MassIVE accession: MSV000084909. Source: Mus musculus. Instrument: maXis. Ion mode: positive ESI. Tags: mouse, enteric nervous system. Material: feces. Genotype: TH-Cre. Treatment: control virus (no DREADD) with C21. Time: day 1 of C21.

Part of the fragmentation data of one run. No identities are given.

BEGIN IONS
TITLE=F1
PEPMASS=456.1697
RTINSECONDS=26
456.1711 100
390.2093 14
279.1751 13
141.0631 7
130.0837 7
214.0836 6
136.0728 5
84.0810 5
187.1065 5
198.1248 5
391.2111 5
308.1614 5
278.9919 4
313.1641 4
149.0723 4
335.1485 4
345.1364 4
178.0614 4
133.0619 4
192.0926 4
110.0716 4
261.0778 4
END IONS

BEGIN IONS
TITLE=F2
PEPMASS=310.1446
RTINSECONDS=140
146.0250 100
310.1469 64
100.0202 25
104.9998 8
147.0285 6
148.0214 4
86.0943 4
110.0693 3
264.1366 3
308.1938 3
112.0382 2
84.0789 2
158.0893 2
130.0840 2
120.0762 2
126.0359 2
END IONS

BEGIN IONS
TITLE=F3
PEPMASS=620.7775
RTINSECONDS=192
540.0057 100
477.9886 34
558.0157 30
455.9861 22
475.9938 21
393.9698 17
415.9711 15
413.9781 12
331.9511 11
541.0092 10
289.9424 7
351.9613 6
457.9803 5
269.9359 5
353.9546 5
333.9486 4
395.9687 4
352.9418 4
291.9395 4
478.9816 4
373.9609 3
287.9446 3
END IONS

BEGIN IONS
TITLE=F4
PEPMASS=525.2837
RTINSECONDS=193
525.2881 100
120.0790 5
86.0951 4
110.0671 4
201.1219 3
136.0749 3
84.0809 3
130.0853 3
116.0687 3
147.0758 3
129.1003 3
245.1301 2
147.1152 2
279.1281 2
325.1465 2
195.0725 2
157.0948 2
244.0889 2
245.0682 2
370.1898 2
227.1002 2
82.0635 2
END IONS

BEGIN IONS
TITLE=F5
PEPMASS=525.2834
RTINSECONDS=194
525.2896 100
129.1019 13
120.0783 9
86.0928 8
110.0698 8
152.0661 8
136.0783 7
201.1198 7
229.1196 7
159.0861 6
169.0986 6
70.0635 6
175.1157 6
126.0550 5
147.1112 5
181.0625 5
397.2182 5
185.1629 5
215.1011 5
197.1298 5
130.0876 5
213.1225 5
END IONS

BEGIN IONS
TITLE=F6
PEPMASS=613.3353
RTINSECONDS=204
613.3387 100
215.1360 14
187.1434 13
120.0778 10
86.0954 9
426.7065 9
136.0728 8
116.0660 8
611.3077 8
255.1498 7
129.1007 7
110.0699 7
84.0816 7
148.0465 7
84.0437 7
182.0941 6
185.1659 6
159.0883 6
219.1466 6
310.1797 6
575.2368 6
276.1085 6
END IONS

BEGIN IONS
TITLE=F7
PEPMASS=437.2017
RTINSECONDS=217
437.2041 100
120.0788 19
86.0948 12
84.0781 7
116.0683 7
129.0979 7
434.2480 6
137.0597 6
345.0464 6
159.0902 6
110.0676 5
161.0657 5
341.1417 5
131.0860 5
279.1523 5
157.0973 5
245.0854 5
END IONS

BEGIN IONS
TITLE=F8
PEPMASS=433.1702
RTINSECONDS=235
433.1729 100
84.0797 6
150.0953 4
120.0798 4
136.0747 4
141.0987 4
281.0708 4
336.1284 4
END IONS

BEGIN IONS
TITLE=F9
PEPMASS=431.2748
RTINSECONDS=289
431.2773 100
355.2593 11
429.2546 7
161.1290 6
171.1168 6
429.2206 5
107.0831 4
133.0980 4
163.1469 4
END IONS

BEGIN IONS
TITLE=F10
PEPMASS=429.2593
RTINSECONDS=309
429.2610 100
95.0834 7
329.6288 6
324.3596 5
END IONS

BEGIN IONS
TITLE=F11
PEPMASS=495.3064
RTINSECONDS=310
495.3074 100
465.2560 16
447.2370 11
453.2534 11
429.2347 9
483.2554 7
464.2371 6
448.2511 5
451.2373 4
177.1609 4
288.9235 4
466.2511 4
256.1045 3
454.2613 3
149.1310 3
END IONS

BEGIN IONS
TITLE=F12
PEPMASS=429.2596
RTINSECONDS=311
429.2601 100
355.2611 49
159.1183 14
133.0989 13
147.1137 12
END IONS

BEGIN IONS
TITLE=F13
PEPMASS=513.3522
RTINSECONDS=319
513.3541 100
481.0840 6
279.1674 5
279.0327 4
175.1452 3
335.0222 3
425.1022 3
213.1231 3
511.3464 3
413.2392 3
END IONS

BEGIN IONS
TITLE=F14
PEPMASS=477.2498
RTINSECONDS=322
449.2586 100
431.2467 86
450.2589 36
432.2498 25
413.2351 21
395.2244 14
465.2477 6
396.2278 6
451.2581 5
475.3432 5
414.2395 4
467.2735 4
433.2570 3
474.3279 3
149.1299 3
109.0986 3
235.1253 3
448.2383 3
415.2779 2
147.1156 2
119.0848 2
133.0997 2
END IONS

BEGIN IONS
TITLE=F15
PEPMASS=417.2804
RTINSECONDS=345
417.2814 100
119.0838 10
135.0782 2
107.0860 1
120.0861 1
END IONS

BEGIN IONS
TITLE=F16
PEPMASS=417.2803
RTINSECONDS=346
417.2814 100
119.0837 27
135.0783 3
107.0831 2
120.0873 2
133.0628 1
136.0826 1
117.0693 1
END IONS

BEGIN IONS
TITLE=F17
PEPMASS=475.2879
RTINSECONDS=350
475.2869 100
417.2811 14
418.2888 7
119.0835 5
187.1481 3
173.0940 2
END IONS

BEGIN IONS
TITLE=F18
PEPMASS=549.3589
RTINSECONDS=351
549.3611 100
509.3215 10
507.3051 5
509.2796 2
136.9185 2
END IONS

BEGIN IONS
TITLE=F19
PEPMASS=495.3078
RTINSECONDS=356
495.3080 100
437.2640 10
431.2422 9
449.2584 9
450.2652 6
467.2655 5
493.2910 5
357.2707 4
432.2512 4
END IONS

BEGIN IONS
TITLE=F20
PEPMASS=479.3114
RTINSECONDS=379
479.3125 100
123.0801 3
151.0791 3
287.0930 3
322.8350 3
END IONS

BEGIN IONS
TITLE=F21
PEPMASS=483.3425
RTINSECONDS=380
483.3436 100
481.3263 12
480.3164 5
249.1699 2
END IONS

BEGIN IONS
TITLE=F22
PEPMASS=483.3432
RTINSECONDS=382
483.3441 100
481.3286 35
480.3163 15
109.0995 4
END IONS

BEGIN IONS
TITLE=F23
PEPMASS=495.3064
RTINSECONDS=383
495.3075 100
184.0704 20
215.1732 20
95.0829 19
405.1641 15
END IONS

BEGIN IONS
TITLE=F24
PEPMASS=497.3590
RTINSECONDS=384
497.3604 100
495.3066 15
175.1494 4
184.0714 3
149.1296 3
163.1475 3
245.1905 3
130.9995 2
188.9186 2
95.0842 2
END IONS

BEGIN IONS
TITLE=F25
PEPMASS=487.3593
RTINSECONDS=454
487.3598 100
375.1682 22
319.1095 12
431.2357 5
376.1803 4
320.1125 4
263.0495 3
305.1574 2
END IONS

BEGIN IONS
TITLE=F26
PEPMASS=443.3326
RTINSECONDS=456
443.3361 100
159.1146 5
343.0532 5
END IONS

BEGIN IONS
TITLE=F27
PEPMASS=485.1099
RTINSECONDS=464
485.1115 100
375.1734 5
319.1157 5
END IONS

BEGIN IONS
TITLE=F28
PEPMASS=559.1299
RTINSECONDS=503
559.1283 100
557.3076 4
END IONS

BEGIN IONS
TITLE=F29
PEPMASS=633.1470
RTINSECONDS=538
633.1492 100
357.0643 4
224.0638 2
END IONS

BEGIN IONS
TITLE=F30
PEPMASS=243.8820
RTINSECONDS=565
124.0852 100
148.0854 26
210.8842 11
165.1129 9
184.8844 7
116.9702 7
228.8927 6
107.0605 6
192.8727 5
END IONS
